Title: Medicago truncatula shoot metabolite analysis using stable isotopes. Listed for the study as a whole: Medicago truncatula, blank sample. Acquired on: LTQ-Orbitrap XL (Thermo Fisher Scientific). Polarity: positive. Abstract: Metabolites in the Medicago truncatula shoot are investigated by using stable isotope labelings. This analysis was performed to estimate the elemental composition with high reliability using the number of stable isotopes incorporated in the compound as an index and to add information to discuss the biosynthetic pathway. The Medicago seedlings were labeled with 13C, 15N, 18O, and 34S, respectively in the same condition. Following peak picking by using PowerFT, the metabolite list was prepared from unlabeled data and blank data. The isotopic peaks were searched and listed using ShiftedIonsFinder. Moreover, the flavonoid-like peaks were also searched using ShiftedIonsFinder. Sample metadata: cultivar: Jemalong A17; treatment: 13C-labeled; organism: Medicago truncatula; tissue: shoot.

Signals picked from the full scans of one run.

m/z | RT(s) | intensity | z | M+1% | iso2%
359.178 | 1071 | 6.8e5 | 1 | 39 | -
356.168 | 1071 | 5.9e5 | - | - | -
209.140 | 1071 | 4.1e5 | 1 | 24 | 9
355.165 | 1071 | 3.9e5 | - | - | -
345.131 | 1071 | 3.9e5 | 1 | 25 | -
214.157 | 1071 | 3.8e5 | 1 | 14 | -
354.161 | 1071 | 2.0e5 | - | - | -
353.158 | 1071 | 1.4e5 | - | - | -
579.287 | 1071 | 1.3e5 | - | - | -
195.094 | 1072 | 6.3e5 | - | - | -
199.108 | 1072 | 4.2e5 | - | - | -
582.297 | 1072 | 2.5e5 | - | - | -
583.300 | 1072 | 2.4e5 | - | - | -
581.294 | 1072 | 2.3e5 | - | - | -
562.265 | 1072 | 2.0e5 | - | - | -
561.262 | 1072 | 1.8e5 | - | - | -
580.290 | 1072 | 1.6e5 | - | - | -
584.304 | 1072 | 1.5e5 | 1 | 47 | -
573.267 | 1072 | 1.4e5 | - | - | -
560.259 | 1072 | 1.4e5 | - | - | -
563.269 | 1072 | 1.3e5 | 1 | 58 | -
240.201 | 1072 | 1.2e5 | - | - | -
242.208 | 1072 | 1.2e5 | - | - | -
417.215 | 1073 | 6.7e5 | - | - | -
208.108 | 1073 | 6.3e5 | - | - | -
420.225 | 1073 | 4.0e5 | 1 | 17 | 13
206.095 | 1073 | 3.8e5 | 1 | 13 | -
416.211 | 1073 | 3.7e5 | - | - | -
415.208 | 1073 | 2.6e5 | - | - | -
289.050 | 1073 | 1.9e5 | 1 | 16 | -
241.204 | 1073 | 1.8e5 | - | - | -
427.248 | 1073 | 1.3e5 | - | - | -
414.205 | 1073 | 1.3e5 | - | - | -
426.245 | 1073 | 1.3e5 | - | - | -
194.091 | 1075 | 5.2e5 | - | - | -
594.356 | 1075 | 4.1e5 | 1 | 40 | -
193.088 | 1075 | 3.4e5 | - | - | -
146.060 | 1075 | 3.4e5 | - | - | -
579.305 | 1075 | 2.9e5 | - | - | -
587.332 | 1075 | 2.3e5 | - | - | -
192.084 | 1075 | 1.9e5 | - | - | -
159.092 | 1075 | 1.6e5 | - | - | -
144.081 | 1075 | 1.2e5 | - | - | -
580.309 | 1076 | 6.8e5 | - | - | -
591.346 | 1076 | 6.8e5 | - | - | -
590.342 | 1076 | 5.9e5 | - | - | -
593.352 | 1076 | 5.6e5 | - | - | -
589.339 | 1076 | 4.8e5 | - | - | -
588.336 | 1076 | 3.1e5 | - | - | -
601.262 | 1076 | 2.1e5 | 1 | 36 | -
397.258 | 1077 | 6.3e5 | 1 | 42 | -
395.252 | 1077 | 6.2e5 | - | - | -
394.248 | 1077 | 4.8e5 | - | - | -
401.210 | 1077 | 3.0e5 | - | - | -
400.207 | 1077 | 2.9e5 | - | - | -
393.245 | 1077 | 2.5e5 | - | - | -
402.214 | 1077 | 2.4e5 | - | - | -
399.204 | 1077 | 2.0e5 | - | - | -
414.198 | 1077 | 1.3e5 | - | - | -
209.091 | 1077 | 1.3e5 | - | - | -
135.102 | 1080 | 2.6e5 | - | - | -
420.182 | 1082 | 1.3e5 | - | - | -
421.186 | 1082 | 1.2e5 | 1 | 38 | -
102.034 | 1084 | 3.5e5 | - | - | -
353.135 | 1084 | 2.4e5 | 1 | 31 | 18
376.179 | 1084 | 1.7e5 | - | - | -
184.003 | 1086 | 1.3e5 | - | - | -
328.234 | 1088 | 3.2e5 | 1 | 14 | -
300.202 | 1088 | 2.4e5 | - | - | -
303.203 | 1090 | 1.4e5 | 1 | 34 | -
415.202 | 1090 | 1.4e5 | - | - | -
414.198 | 1090 | 1.3e5 | - | - | -
416.205 | 1090 | 1.2e5 | 1 | 43 | -
426.234 | 1092 | 1.9e5 | - | - | -
369.166 | 1092 | 1.5e5 | 1 | 35 | -
409.208 | 1092 | 1.4e5 | - | - | -
436.343 | 1094 | 3.2e5 | 1 | 28 | -
295.129 | 1094 | 2.1e5 | - | - | -
347.184 | 1094 | 1.2e5 | - | - | -
343.187 | 1096 | 2.4e5 | 1 | 17 | -
316.212 | 1096 | 1.9e5 | 1 | 16 | -
512.199 | 1096 | 1.6e5 | - | - | -
513.202 | 1098 | 2.7e5 | 1 | 40 | 28
247.083 | 1098 | 1.5e5 | - | - | -
251.096 | 1098 | 1.2e5 | - | - | -
333.169 | 1103 | 4.0e5 | - | - | -
334.172 | 1103 | 3.6e5 | - | - | -
332.165 | 1103 | 3.2e5 | - | - | -
335.175 | 1103 | 2.1e5 | - | - | -
331.162 | 1103 | 1.9e5 | - | - | -
339.127 | 1103 | 1.4e5 | - | - | -
338.124 | 1103 | 1.2e5 | - | - | -
399.177 | 1105 | 1.4e5 | 1 | 35 | -
167.013 | 1107 | 4.1e5 | - | - | -
448.185 | 1107 | 4.0e5 | - | - | -
449.189 | 1107 | 3.9e5 | - | - | -
447.182 | 1107 | 3.6e5 | - | - | -
450.192 | 1107 | 2.6e5 | 1 | 28 | -
446.178 | 1107 | 2.5e5 | - | - | -
445.175 | 1107 | 1.5e5 | - | - | -
214.108 | 1107 | 1.5e5 | - | - | -
342.176 | 1110 | 2.1e5 | - | - | -
353.213 | 1110 | 1.8e5 | - | - | -
354.217 | 1110 | 1.5e5 | - | - | -
352.210 | 1110 | 1.4e5 | - | - | -
349.191 | 1121 | 6.3e5 | - | - | -
345.178 | 1121 | 3.9e5 | - | - | -
353.143 | 1121 | 3.0e5 | - | - | -
352.140 | 1121 | 2.8e5 | - | - | -
256.084 | 1121 | 2.0e5 | - | - | -
257.088 | 1121 | 1.9e5 | - | - | -
354.147 | 1121 | 1.9e5 | - | - | -
351.136 | 1121 | 1.8e5 | - | - | -
330.189 | 1121 | 1.7e5 | - | - | -
331.192 | 1121 | 1.6e5 | - | - | -
332.196 | 1121 | 1.5e5 | - | - | -
255.081 | 1121 | 1.4e5 | - | - | -
344.174 | 1121 | 1.4e5 | - | - | -
258.091 | 1121 | 1.2e5 | - | - | -
305.077 | 1127 | 2.7e5 | 1 | 13 | -
369.166 | 1127 | 1.2e5 | 1 | 37 | -
323.203 | 1130 | 4.2e5 | - | - | -
322.199 | 1130 | 3.9e5 | - | - | -
321.196 | 1130 | 2.7e5 | - | - | -
324.206 | 1130 | 2.4e5 | - | - | -
328.158 | 1130 | 1.9e5 | - | - | -
320.193 | 1130 | 1.8e5 | - | - | -
327.155 | 1130 | 1.8e5 | - | - | -
305.173 | 1130 | 1.7e5 | - | - | -
306.176 | 1130 | 1.7e5 | - | - | -
317.183 | 1130 | 1.7e5 | - | - | -
312.166 | 1130 | 1.7e5 | - | - | -
318.186 | 1130 | 1.7e5 | - | - | -
319.189 | 1130 | 1.3e5 | - | - | -
304.170 | 1130 | 1.2e5 | - | - | -
316.179 | 1130 | 1.2e5 | - | - | -
195.088 | 1136 | 6.0e5 | - | - | -
102.034 | 1136 | 3.1e5 | - | - | -
331.129 | 1136 | 1.4e5 | - | - | -
407.206 | 1139 | 2.7e5 | - | - | -
406.202 | 1139 | 2.4e5 | - | - | -
408.209 | 1139 | 2.4e5 | - | - | -
435.237 | 1139 | 2.0e5 | - | - | -
412.161 | 1139 | 1.9e5 | - | - | -
413.164 | 1139 | 1.9e5 | - | - | -
434.234 | 1139 | 1.7e5 | - | - | -
451.260 | 1139 | 1.7e5 | - | - | -
436.240 | 1139 | 1.7e5 | - | - | -
450.257 | 1139 | 1.6e5 | - | - | -
409.212 | 1139 | 1.5e5 | - | - | -
411.158 | 1139 | 1.4e5 | - | - | -
405.199 | 1139 | 1.4e5 | - | - | -
449.253 | 1139 | 1.3e5 | - | - | -
433.230 | 1139 | 1.3e5 | - | - | -
432.227 | 1139 | 1.3e5 | - | - | -
415.219 | 1139 | 1.2e5 | - | - | -
452.263 | 1139 | 1.2e5 | - | - | -
438.293 | 1141 | 2.2e5 | - | - | -
437.290 | 1141 | 1.9e5 | - | - | -
436.286 | 1141 | 1.7e5 | - | - | -
439.296 | 1141 | 1.6e5 | - | - | -
530.214 | 1143 | 1.2e5 | - | - | -
344.229 | 1144 | 2.8e5 | - | - | -
372.260 | 1144 | 1.5e5 | - | - | -
244.573 | 1144 | 1.2e5 | 2 | 37 | -
494.247 | 1146 | 6.2e5 | - | - | -
492.240 | 1146 | 5.1e5 | - | - | -
895.364 | 1146 | 3.1e5 | 1 | 88 | 68
331.151 | 1146 | 2.9e5 | 1 | 19 | -
244.071 | 1146 | 1.9e5 | 1 | 23 | -
243.068 | 1146 | 1.8e5 | - | - | -
911.387 | 1146 | 1.5e5 | - | - | -
913.395 | 1146 | 1.5e5 | 1 | 92 | 59
440.159 | 1147 | 6.6e5 | - | - | -
376.219 | 1147 | 6.5e5 | - | - | -
467.157 | 1147 | 6.1e5 | - | - | -
493.244 | 1147 | 6.0e5 | - | - | -
375.216 | 1147 | 5.9e5 | - | - | -
439.155 | 1147 | 5.7e5 | - | - | -
132.056 | 1147 | 5.4e5 | - | - | -
256.085 | 1147 | 5.4e5 | - | - | -
133.059 | 1147 | 4.6e5 | - | - | -
374.213 | 1147 | 4.2e5 | - | - | -
495.250 | 1147 | 4.1e5 | 1 | 40 | -
793.360 | 1147 | 3.8e5 | - | - | -
438.152 | 1147 | 3.8e5 | - | - | -
794.363 | 1147 | 3.7e5 | - | - | -
466.154 | 1147 | 3.5e5 | - | - | -
795.366 | 1147 | 3.5e5 | - | - | -
491.237 | 1147 | 3.4e5 | - | - | -
672.322 | 1147 | 3.4e5 | - | - | -
437.149 | 1147 | 3.3e5 | - | - | -
131.053 | 1147 | 3.1e5 | - | - | -
796.370 | 1147 | 2.9e5 | 1 | 63 | 26
917.346 | 1147 | 2.9e5 | 1 | 89 | 77
916.343 | 1147 | 2.6e5 | - | - | -
894.361 | 1147 | 2.5e5 | - | - | -
243.570 | 1147 | 2.4e5 | - | - | -
465.151 | 1147 | 2.3e5 | - | - | -
408.145 | 1147 | 2.3e5 | - | - | -
